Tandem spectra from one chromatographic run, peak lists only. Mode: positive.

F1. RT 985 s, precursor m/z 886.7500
(127.0152,2)
(228.0744,6)
(245.0954,1)
(246.1004,1)
(388.1024,1)
(402.2156,5)
(527.5432,4)
(528.2295,4)
(528.5484,100)
(660.1410,1)
(701.6732,1)
(702.6890,96)
(810.6953,2)

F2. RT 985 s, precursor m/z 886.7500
(527.7397,2)
(528.5598,20)
(701.7622,1)
(702.7371,23)
(827.1335,1)
(828.6826,100)

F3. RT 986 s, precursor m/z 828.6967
(127.0155,17)
(128.0218,13)
(179.0476,1)
(189.0311,5)
(190.0375,3)
(198.0637,2)
(214.0583,1)
(222.0139,1)
(227.0680,4)
(228.0743,35)
(241.0616,2)
(242.0684,2)
(245.0939,15)
(246.0999,12)
(301.1559,1)
(302.1633,2)
(346.1534,1)
(401.2087,3)
(402.2152,26)
(403.2152,1)
(527.5436,3)
(528.2269,4)
(528.5485,98)
(702.6892,100)
(810.6917,1)

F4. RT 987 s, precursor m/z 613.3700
(443.1780,1)
(444.1801,9)
(445.1836,10)
(499.2406,5)
(500.2433,45)
(501.2459,100)
(556.3059,5)
(557.3091,27)
(613.3748,2)

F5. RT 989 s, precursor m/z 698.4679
(311.3260,3)
(380.2079,1)
(396.2051,1)
(425.2764,1)
(439.4018,2)
(445.3207,9)
(453.3546,4)
(467.4168,2)
(470.2392,3)
(472.8516,1)
(481.4887,3)
(518.4097,4)
(546.2433,1)
(611.2753,100)
(612.0396,2)
(613.1508,2)
(630.1843,1)
(635.6031,1)
(638.3923,3)
(639.2407,1)
(640.5627,3)
(642.2801,2)
(645.7820,1)
(654.7380,2)
(660.5267,1)
(662.6912,2)
(663.5410,2)
(670.5093,2)
(680.3945,9)
(681.5340,7)
(689.9002,1)

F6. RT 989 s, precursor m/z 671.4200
(184.1340,2)
(353.0128,2)
(370.1532,2)
(371.0082,3)
(415.7906,2)
(425.4405,3)
(431.2979,2)
(451.5453,2)
(457.3597,2)
(469.2661,2)
(479.5327,2)
(482.4715,4)
(484.4508,2)
(487.1609,2)
(537.4519,2)
(555.3811,3)
(556.3489,4)
(559.3209,4)
(568.5308,2)
(585.1042,3)
(600.9672,2)
(611.3608,14)
(612.4012,100)
(613.3712,30)
(614.3958,6)
(615.3622,11)
(622.3019,2)
(633.1999,2)
(635.2338,7)
(635.8834,2)
(641.2964,2)
(652.6265,6)
(653.4849,14)
(654.5199,10)
(662.2407,2)
(663.0123,5)

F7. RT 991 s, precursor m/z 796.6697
(165.0310,2)
(166.0376,2)
(195.0419,21)
(196.0479,41)
(246.1002,2)
(384.0717,2)
(440.1345,48)
(441.1384,2)
(495.5175,5)
(496.1975,32)
(496.5224,100)
(497.2005,2)

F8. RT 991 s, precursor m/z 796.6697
(440.0753,2)
(495.8223,12)
(496.4468,100)
(497.0761,3)
(739.9324,1)
(740.5778,15)

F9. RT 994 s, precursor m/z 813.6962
(291.0976,3)
(365.1357,3)
(443.3079,2)
(457.2074,7)
(458.6598,3)
(485.4832,3)
(544.3889,3)
(553.4139,3)
(575.3633,4)
(580.7261,5)
(586.2158,4)
(598.4745,3)
(620.6246,3)
(621.5312,3)
(669.2744,3)
(673.4173,8)
(681.7521,5)
(686.0407,3)
(687.7042,4)
(688.3470,3)
(696.3229,3)
(726.4945,3)
(728.5714,18)
(729.2787,8)
(753.5624,8)
(754.6119,7)
(755.5120,13)
(756.4159,8)
(757.3307,6)
(758.6074,3)
(767.7856,3)
(768.9505,5)
(776.2262,3)
(777.4147,12)
(795.8420,18)
(796.7691,100)

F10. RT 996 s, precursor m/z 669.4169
(256.8420,1)
(296.1278,2)
(341.1003,1)
(369.2822,10)
(388.4735,1)
(396.3524,2)
(409.1819,1)
(414.2064,3)
(424.4510,3)
(429.0934,2)
(441.4546,2)
(483.4923,3)
(539.3186,1)
(541.3662,2)
(545.2855,1)
(549.4297,3)
(557.2100,7)
(567.1398,2)
(569.2783,1)
(577.4683,1)
(584.1068,2)
(593.4484,1)
(601.4524,1)
(609.4265,4)
(611.3721,50)
(613.2498,100)
(616.6239,2)
(618.4857,1)
(631.5233,2)
(633.1555,3)
(637.3782,1)
(642.4650,3)
(644.1935,3)
(650.0533,3)
(651.4539,4)
(652.3218,6)

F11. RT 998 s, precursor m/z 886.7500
(527.6181,1)
(528.6222,20)
(702.7249,19)
(801.2499,2)
(802.5132,1)
(826.4807,1)
(828.6391,100)
(850.4328,1)
(851.3322,1)
(868.6995,3)
(869.5879,3)

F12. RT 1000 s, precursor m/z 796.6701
(165.0313,2)
(166.0379,2)
(195.0419,21)
(196.0480,41)
(197.0518,1)
(246.1003,2)
(384.0721,2)
(440.1346,47)
(441.1389,3)
(495.5172,7)
(496.1976,32)
(496.5225,100)
(497.2008,2)

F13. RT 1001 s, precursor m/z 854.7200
(184.1083,5)
(222.0734,18)
(286.9359,23)
(291.1324,5)
(465.5353,31)
(466.5593,19)
(469.3554,5)
(477.2374,4)
(478.3647,9)
(509.3906,68)
(510.3271,74)
(551.3668,19)
(578.3212,5)
(580.4144,34)
(596.4685,18)
(629.5710,4)
(669.4421,12)
(711.5786,5)
(733.5604,5)
(737.1395,6)
(739.4377,6)
(749.7400,7)
(769.1804,18)
(770.0300,10)
(780.5339,5)
(794.4022,14)
(795.4903,22)
(796.4067,37)
(798.4076,6)
(808.5568,21)
(816.4967,7)
(817.4066,5)
(818.4734,22)
(819.3428,10)
(836.7489,41)
(837.5836,100)

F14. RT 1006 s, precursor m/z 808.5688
(184.0381,17)
(222.0183,4)
(341.1641,1)
(425.0441,2)
(477.2601,3)
(478.2808,2)
(537.2460,16)
(550.3292,2)
(606.3823,5)
(620.5451,4)
(621.4174,28)
(622.3918,2)
(634.3624,1)
(648.5300,14)
(649.4780,54)
(650.3937,100)
(666.3840,22)
(677.4539,1)
(678.4633,4)
(694.3961,2)
(762.5328,11)

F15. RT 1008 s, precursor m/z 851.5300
(493.3226,21)
(667.5045,20)
(792.2465,2)
(793.4779,100)

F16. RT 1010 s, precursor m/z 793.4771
(90.8775,2)
(127.0154,49)
(140.0331,2)
(144.9091,2)
(149.9603,2)
(154.0969,2)
(155.9262,2)
(184.0744,3)
(189.0311,15)
(196.0878,2)
(197.0565,6)
(213.0514,2)
(225.1686,2)
(227.0681,71)
(241.0626,4)
(245.0938,46)
(301.1559,5)
(337.3102,27)
(345.1413,3)
(367.3210,88)
(401.2087,50)
(440.1368,4)
(455.3041,2)
(493.3291,100)
(493.5028,3)
(527.2128,4)
(573.2180,2)
(603.4863,3)
(608.1749,2)
(667.4697,94)
(694.6044,2)
(756.8465,2)
(775.4734,3)

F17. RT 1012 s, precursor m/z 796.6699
(165.0312,2)
(166.0376,1)
(195.0420,18)
(196.0481,34)
(246.1004,2)
(384.0719,2)
(440.1348,46)
(441.1392,2)
(495.5180,5)
(496.1978,33)
(496.5227,100)
(497.2019,2)
(740.6111,1)

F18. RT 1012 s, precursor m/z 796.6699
(440.1010,2)
(495.8324,12)
(496.4389,100)
(497.1129,3)
(740.5720,15)

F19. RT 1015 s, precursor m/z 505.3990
(135.1301,5)
(179.1484,4)
(210.1140,5)
(246.8856,6)
(250.0603,7)
(297.2572,5)
(298.0918,5)
(304.3811,6)
(310.0575,3)
(328.8569,5)
(337.4174,4)
(346.6871,4)
(369.7593,6)
(371.2279,18)
(375.2222,6)
(384.8884,10)
(387.1791,16)
(387.9443,4)
(391.1306,3)
(419.8176,7)
(420.8694,8)
(428.8697,6)
(439.7711,6)
(445.2900,45)
(446.5293,17)
(447.3260,23)
(448.0957,9)
(459.1005,3)
(462.4494,4)
(467.8451,11)
(469.4729,12)
(479.8351,4)
(482.2142,4)
(487.2786,56)
(488.3387,37)
(496.9645,100)

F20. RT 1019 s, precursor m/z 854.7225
(496.4989,2)
(497.6644,1)
(736.9432,1)
(771.4926,3)
(795.2213,2)
(796.6564,29)
(797.7153,100)
(812.8267,1)
(819.3945,1)
(837.2574,2)
(838.5581,6)
(842.0359,2)

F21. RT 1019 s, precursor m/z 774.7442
(96.0187,6)
(104.9949,5)
(119.0854,100)
(184.0732,19)
(210.1000,6)
(223.0803,8)
(224.1257,5)
(255.2315,70)
(256.2350,27)
(257.2387,12)
(273.7468,6)
(354.7905,6)
(374.7978,6)
(384.8730,6)
(402.2573,6)
(414.8431,5)
(428.1222,8)
(496.3947,6)
(516.3306,6)
(571.9888,7)
(585.0117,6)
(702.2336,6)
(744.8600,6)

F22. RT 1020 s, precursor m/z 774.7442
(249.1639,3)
(255.2223,52)
(256.1290,14)
(264.7242,4)
(307.1243,4)
(309.0763,4)
(353.2504,2)
(579.0770,3)
(582.7812,3)
(585.6962,2)
(632.1979,3)
(648.4594,76)
(657.3693,7)
(658.0735,4)
(659.0630,5)
(661.0074,5)
(665.4865,3)
(666.5893,3)
(667.6379,8)
(689.8237,27)
(692.8548,3)
(697.6619,3)
(700.3163,3)
(714.5207,27)
(715.6091,15)
(716.7311,100)
(717.3514,14)
(730.4240,7)
(736.6983,5)
(738.2850,10)
(739.3314,5)
(756.7438,13)
(757.7173,18)
(760.3079,4)
(766.1009,3)
(768.9908,5)

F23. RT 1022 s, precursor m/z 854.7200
(416.2192,3)
(417.1823,4)
(476.3805,2)
(496.4762,4)
(509.2345,4)
(510.3730,1)
(547.2928,1)
(600.1247,2)
(603.4662,3)
(604.3224,5)
(634.6627,1)
(636.3754,5)
(679.2541,3)
(711.5355,21)
(712.4909,2)
(735.2694,1)
(736.4265,1)
(738.3962,2)
(766.3522,1)
(769.2866,7)
(770.1229,2)
(780.0634,1)
(780.7210,1)
(793.6531,2)
(795.7077,12)
(796.6809,100)
(797.4495,3)
(808.6418,1)
(810.4639,2)
(818.3344,7)
(819.5005,2)
(822.5883,2)
(836.6561,5)
(837.4689,23)
(838.2535,2)
(849.1306,1)

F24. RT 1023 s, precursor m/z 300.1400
(75.0975,3)
(86.0770,5)
(109.0387,6)
(131.1322,10)
(149.1032,3)
(153.0172,7)
(168.1760,9)
(169.1368,27)
(180.1030,6)
(201.1805,14)
(211.8466,13)
(215.0517,10)
(225.2850,17)
(240.0454,20)
(273.0571,11)
(282.2654,68)
(283.2455,100)

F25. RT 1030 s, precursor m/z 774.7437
(184.0712,7)
(255.3054,7)
(309.0800,8)
(437.5280,6)
(466.2873,8)
(481.3521,7)
(494.9926,7)
(496.4869,15)
(522.3791,19)
(532.3309,7)
(536.7358,12)
(546.4484,10)
(575.0659,20)
(579.2510,15)
(606.3007,8)
(632.2172,9)
(647.7950,11)
(648.5054,100)
(650.8809,11)
(658.3953,22)
(659.2535,16)
(689.4280,24)
(691.5485,7)
(714.3741,70)
(715.3177,38)
(716.3575,76)
(717.0792,74)
(717.7642,21)
(739.4741,13)
(742.7399,8)
(745.1215,7)
(751.6575,17)
(756.5446,60)
(757.5679,47)
(758.4232,7)
(768.7117,8)

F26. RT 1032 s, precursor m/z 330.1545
(85.0967,3)
(112.9350,3)
(123.1431,3)
(145.0361,24)
(157.0144,4)
(171.0366,3)
(186.0756,100)
(187.0909,24)
(201.2452,3)
(206.9945,42)
(213.1920,10)
(215.2526,7)
(217.1877,3)
(217.8970,5)
(227.1683,4)
(237.2624,11)
(238.2008,14)
(240.9864,3)
(244.9734,3)
(248.1668,6)
(255.2738,3)
(258.0067,16)
(259.2184,4)
(268.1949,37)
(270.2263,69)
(271.0012,5)
(272.1350,19)
(283.1064,6)
(286.0356,4)
(294.1837,7)
(311.2534,20)
(312.3151,41)
(313.2540,20)
(316.0229,3)

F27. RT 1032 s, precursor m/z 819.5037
(96.0140,3)
(99.0076,3)
(99.1087,3)
(118.8797,3)
(151.1167,3)
(157.9698,3)
(184.0735,6)
(195.0416,22)
(205.1841,3)
(224.2192,3)
(313.9808,3)
(335.8798,3)
(439.1288,30)
(461.3021,100)
(495.1910,48)
(705.3873,4)
(739.6263,3)
(761.4549,6)

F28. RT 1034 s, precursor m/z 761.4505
(112.9998,1)
(165.0311,5)
(195.0418,74)
(245.0939,3)
(383.0652,2)
(439.1284,57)
(461.3025,100)
(495.1910,35)

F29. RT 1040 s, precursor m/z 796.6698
(147.1173,2)
(179.0472,2)
(181.0264,1)
(182.0327,6)
(183.0387,1)
(195.0421,1)
(209.0579,2)
(284.1163,2)
(313.1206,3)
(314.1268,14)
(315.1305,1)
(369.1833,8)
(370.1895,15)
(371.1935,2)
(384.0726,2)
(440.1352,52)
(441.1390,6)
(482.5074,20)
(483.5113,2)
(496.1978,61)
(497.2009,9)
(614.6017,4)
(669.6508,2)
(670.6641,100)
(671.6685,17)

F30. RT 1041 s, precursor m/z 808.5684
(184.0373,52)
(222.0301,14)
(255.1833,6)
(310.2162,2)
(341.0768,4)
(354.1764,1)
(366.2484,3)
(425.1567,6)
(438.1658,2)
(477.2523,9)
(478.2728,6)
(508.3444,1)
(537.2585,53)
(550.2933,5)
(578.3746,2)
(606.3794,17)
(620.5018,16)
(621.3970,81)
(622.3898,8)
(648.4219,11)
(649.4320,29)
(650.4056,100)
(651.0151,3)
(666.4015,56)
(694.3480,1)
(734.5607,1)
(762.5477,38)

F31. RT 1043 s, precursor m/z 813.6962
(277.9616,2)
(366.8424,1)
(448.3709,1)
(493.1081,3)
(493.7880,1)
(513.5427,1)
(577.7797,1)
(627.5465,2)
(673.1047,2)
(695.5010,1)
(696.8833,2)
(698.4246,2)
(729.2487,2)
(740.6080,1)
(753.5956,5)
(754.5078,5)
(755.5038,3)
(756.4995,4)
(764.6099,1)
(777.7623,4)
(788.6080,1)
(795.7750,6)
(796.6766,100)

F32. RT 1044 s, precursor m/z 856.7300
(92.0122,3)
(123.1152,3)
(123.9035,3)
(146.9819,12)
(179.0147,3)
(179.0465,4)
(184.0734,100)
(189.0690,3)
(206.1086,3)
(218.1653,3)
(231.8151,4)
(245.2184,4)
(344.0222,3)
(370.1865,4)
(371.1905,4)
(440.1356,15)
(441.1383,19)
(442.1406,9)
(448.2840,4)
(496.1957,24)
(497.2005,41)
(498.2036,23)
(535.4791,5)
(552.6441,3)
(553.8103,3)
(557.4517,9)
(670.6613,17)
(671.6663,48)
(672.6689,84)
(681.4446,7)
(720.0368,3)
(797.6836,5)
(798.6794,8)

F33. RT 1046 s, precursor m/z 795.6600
(147.1169,2)
(179.0469,2)
(181.0258,2)
(182.0323,7)
(183.0387,1)
(189.1636,1)
(195.0420,1)
(209.0572,1)
(284.1159,2)
(295.1099,1)
(313.1199,4)
(314.1262,15)
(369.1826,9)
(370.1890,14)
(384.0722,2)
(439.1269,2)
(440.1344,50)
(441.1394,2)
(448.2815,1)
(481.5002,20)
(495.1928,2)
(496.1969,57)
(497.1991,2)
(613.5945,4)
(668.6473,2)
(669.6572,100)
(795.6667,1)

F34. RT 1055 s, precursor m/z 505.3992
(123.1168,100)

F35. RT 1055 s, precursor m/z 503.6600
(184.1698,1)
(503.6609,100)

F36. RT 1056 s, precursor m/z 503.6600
(184.1866,4)
(347.2827,2)
(389.6605,3)
(402.7604,100)
(404.2028,17)
(429.6636,4)
(485.4850,5)
(486.4529,4)

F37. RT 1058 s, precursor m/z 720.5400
(124.9998,2)
(184.0734,100)
(185.0768,23)
(186.0776,9)

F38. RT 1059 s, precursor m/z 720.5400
(184.0244,100)
(185.0655,30)
(186.0029,12)
(469.2616,2)
(635.0736,2)
(635.7919,1)
(636.4052,1)
(660.1515,4)
(661.2948,3)
(662.4274,3)
(663.1335,4)
(682.8645,1)
(683.9654,1)
(685.1352,2)
(702.5904,6)
(703.4743,5)
(711.3965,2)

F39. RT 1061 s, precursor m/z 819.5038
(181.0259,2)
(184.0734,7)
(204.0632,2)
(233.0540,2)
(251.0844,2)
(259.1743,1)
(313.1190,9)
(369.1823,11)
(439.1282,47)
(440.1300,2)
(447.2868,9)
(448.2806,5)
(492.3437,2)
(495.1912,70)
(496.1992,6)
(549.2324,3)
(579.3837,2)
(620.0157,2)
(635.4434,100)
(636.4484,16)
(761.4489,9)
(775.8784,2)
(805.5749,2)
(808.5304,2)

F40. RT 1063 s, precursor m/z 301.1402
(171.0889,8)
(188.8539,5)
(193.0569,8)
(216.0147,4)
(227.1525,10)
(240.1734,100)
(241.0030,18)
(245.2039,8)
(255.2202,6)
(257.1943,4)
(269.1512,4)
(273.2346,7)
(283.1678,29)
(284.1774,5)

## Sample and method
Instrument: LTQ Velos ETD
Run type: pooled QC
Method: lipidomics LC-MS/MS positive mode
Title: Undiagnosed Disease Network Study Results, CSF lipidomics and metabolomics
